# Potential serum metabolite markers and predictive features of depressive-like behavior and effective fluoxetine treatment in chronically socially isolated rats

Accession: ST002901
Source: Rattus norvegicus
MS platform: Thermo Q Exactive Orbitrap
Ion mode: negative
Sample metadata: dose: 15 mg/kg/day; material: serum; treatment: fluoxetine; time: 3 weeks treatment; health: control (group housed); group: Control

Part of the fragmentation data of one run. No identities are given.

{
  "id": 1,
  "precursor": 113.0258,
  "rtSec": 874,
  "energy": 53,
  "mz_array": [55.897, 68.996, 71.054, 85.030, 99.037, 109.107],
  "intensity_array": [48, 999, 51, 92, 57, 60]
}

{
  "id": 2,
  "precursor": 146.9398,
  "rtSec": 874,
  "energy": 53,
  "mz_array": [59.080, 60.086, 61.988, 85.030, 87.926, 89.025],
  "intensity_array": [39, 44, 999, 41, 64, 77]
}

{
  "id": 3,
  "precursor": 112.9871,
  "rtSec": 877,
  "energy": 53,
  "mz_array": [54.971, 60.378, 61.208, 62.299, 62.637, 68.996, 71.592, 85.030, 88.447],
  "intensity_array": [48, 49, 47, 46, 50, 999, 56, 91, 61]
}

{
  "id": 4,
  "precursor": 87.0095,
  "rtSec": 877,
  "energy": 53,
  "mz_array": [69.434, 73.783, 87.009],
  "intensity_array": [267, 264, 999]
}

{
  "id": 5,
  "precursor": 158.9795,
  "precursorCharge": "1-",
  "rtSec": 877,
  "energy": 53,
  "mz_array": [57.909, 62.894, 102.990, 121.147, 130.985],
  "intensity_array": [78, 76, 999, 88, 696]
}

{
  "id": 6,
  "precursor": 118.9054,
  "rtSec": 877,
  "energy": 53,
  "mz_array": [52.740, 54.245, 58.473, 59.013, 59.634, 72.772, 80.739, 91.976],
  "intensity_array": [279, 263, 289, 271, 257, 346, 270, 999]
}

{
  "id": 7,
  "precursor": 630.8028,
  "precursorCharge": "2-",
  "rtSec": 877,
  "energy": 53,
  "mz_array": [91.974, 119.542, 174.593, 213.707],
  "intensity_array": [933, 999, 901, 893]
}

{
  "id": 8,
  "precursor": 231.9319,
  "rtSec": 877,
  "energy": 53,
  "mz_array": [58.966, 72.877, 103.137, 108.166, 113.425, 223.496],
  "intensity_array": [798, 943, 798, 999, 986, 935]
}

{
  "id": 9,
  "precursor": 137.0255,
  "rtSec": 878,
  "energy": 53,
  "mz_array": [91.976, 93.035, 137.025],
  "intensity_array": [184, 999, 213]
}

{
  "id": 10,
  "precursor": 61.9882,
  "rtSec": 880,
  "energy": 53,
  "mz_array": [61.988],
  "intensity_array": [999]
}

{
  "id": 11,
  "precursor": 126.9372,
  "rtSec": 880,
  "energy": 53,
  "mz_array": [55.141, 70.841, 82.946, 91.973, 95.187, 115.585],
  "intensity_array": [192, 242, 999, 234, 262, 280]
}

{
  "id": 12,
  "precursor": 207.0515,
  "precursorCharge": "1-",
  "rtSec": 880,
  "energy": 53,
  "mz_array": [51.483, 78.775, 89.197, 89.720, 103.127, 157.100],
  "intensity_array": [833, 975, 811, 999, 874, 962]
}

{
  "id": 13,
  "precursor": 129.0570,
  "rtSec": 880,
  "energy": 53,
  "mz_array": [50.815, 51.200, 54.242, 56.389, 62.126, 65.307, 84.944, 111.651],
  "intensity_array": [452, 435, 458, 553, 505, 604, 999, 547]
}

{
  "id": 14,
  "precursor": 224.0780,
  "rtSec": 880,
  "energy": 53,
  "mz_array": [55.495, 62.807, 91.976, 97.490, 97.830, 99.205, 134.170],
  "intensity_array": [807, 769, 999, 763, 795, 756, 843]
}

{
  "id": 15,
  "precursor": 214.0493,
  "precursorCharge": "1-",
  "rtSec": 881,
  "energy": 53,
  "mz_array": [51.204, 58.530, 84.149, 126.494, 187.502],
  "intensity_array": [556, 643, 697, 774, 999]
}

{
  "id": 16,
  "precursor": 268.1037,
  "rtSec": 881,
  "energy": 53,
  "mz_array": [62.942, 91.973, 176.211, 237.162],
  "intensity_array": [567, 999, 686, 724]
}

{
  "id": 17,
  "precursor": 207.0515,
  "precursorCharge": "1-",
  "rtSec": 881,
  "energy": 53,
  "mz_array": [63.355, 67.214, 80.135, 101.121, 101.921, 130.435, 171.710],
  "intensity_array": [827, 812, 798, 946, 902, 798, 999]
}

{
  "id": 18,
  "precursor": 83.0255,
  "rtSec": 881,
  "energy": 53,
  "mz_array": [50.564, 83.025],
  "intensity_array": [322, 999]
}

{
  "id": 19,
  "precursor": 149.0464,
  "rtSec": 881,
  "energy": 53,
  "mz_array": [54.120, 54.278, 57.661, 71.106, 71.478, 89.025, 94.156, 127.934, 131.702],
  "intensity_array": [853, 825, 879, 814, 827, 954, 932, 975, 999]
}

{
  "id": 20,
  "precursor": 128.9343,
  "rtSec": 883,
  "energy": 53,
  "mz_array": [59.422, 68.581, 81.862, 84.944],
  "intensity_array": [323, 309, 372, 999]
}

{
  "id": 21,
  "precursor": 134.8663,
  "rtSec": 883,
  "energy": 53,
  "mz_array": [59.014, 75.009, 123.094, 134.867],
  "intensity_array": [77, 367, 117, 999]
}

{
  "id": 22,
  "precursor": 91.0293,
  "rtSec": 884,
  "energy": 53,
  "mz_array": [55.258, 56.607, 61.972, 66.545, 78.977, 87.226, 91.029],
  "intensity_array": [207, 239, 192, 199, 200, 253, 999]
}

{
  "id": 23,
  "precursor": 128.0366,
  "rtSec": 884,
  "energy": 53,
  "mz_array": [59.903, 82.060, 104.928, 128.037],
  "intensity_array": [285, 329, 378, 999]
}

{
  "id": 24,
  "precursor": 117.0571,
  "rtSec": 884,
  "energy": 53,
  "mz_array": [57.974, 73.030, 99.927, 117.058],
  "intensity_array": [315, 549, 999, 424]
}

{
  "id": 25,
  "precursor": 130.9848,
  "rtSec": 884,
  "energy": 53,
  "mz_array": [68.498, 72.780, 85.066, 102.990, 123.190],
  "intensity_array": [582, 556, 873, 999, 631]
}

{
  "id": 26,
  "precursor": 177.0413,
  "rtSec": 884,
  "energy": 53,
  "mz_array": [59.014, 59.841, 60.250, 69.374, 71.014, 85.612, 107.757],
  "intensity_array": [999, 842, 924, 847, 818, 822, 992]
}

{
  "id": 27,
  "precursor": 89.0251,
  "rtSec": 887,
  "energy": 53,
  "mz_array": [71.014, 87.009, 89.025],
  "intensity_array": [32, 21, 999]
}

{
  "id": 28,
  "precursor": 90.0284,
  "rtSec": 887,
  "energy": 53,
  "mz_array": [54.796, 61.282, 61.940, 68.121, 90.028],
  "intensity_array": [36, 45, 37, 44, 999]
}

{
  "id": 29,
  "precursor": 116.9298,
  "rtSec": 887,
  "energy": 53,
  "mz_array": [73.030, 76.066, 99.927, 116.930],
  "intensity_array": [429, 208, 999, 610]
}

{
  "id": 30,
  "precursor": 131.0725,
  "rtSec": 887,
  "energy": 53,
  "mz_array": [53.991, 74.994, 85.067, 102.990, 109.002, 131.073],
  "intensity_array": [444, 561, 697, 999, 552, 647]
}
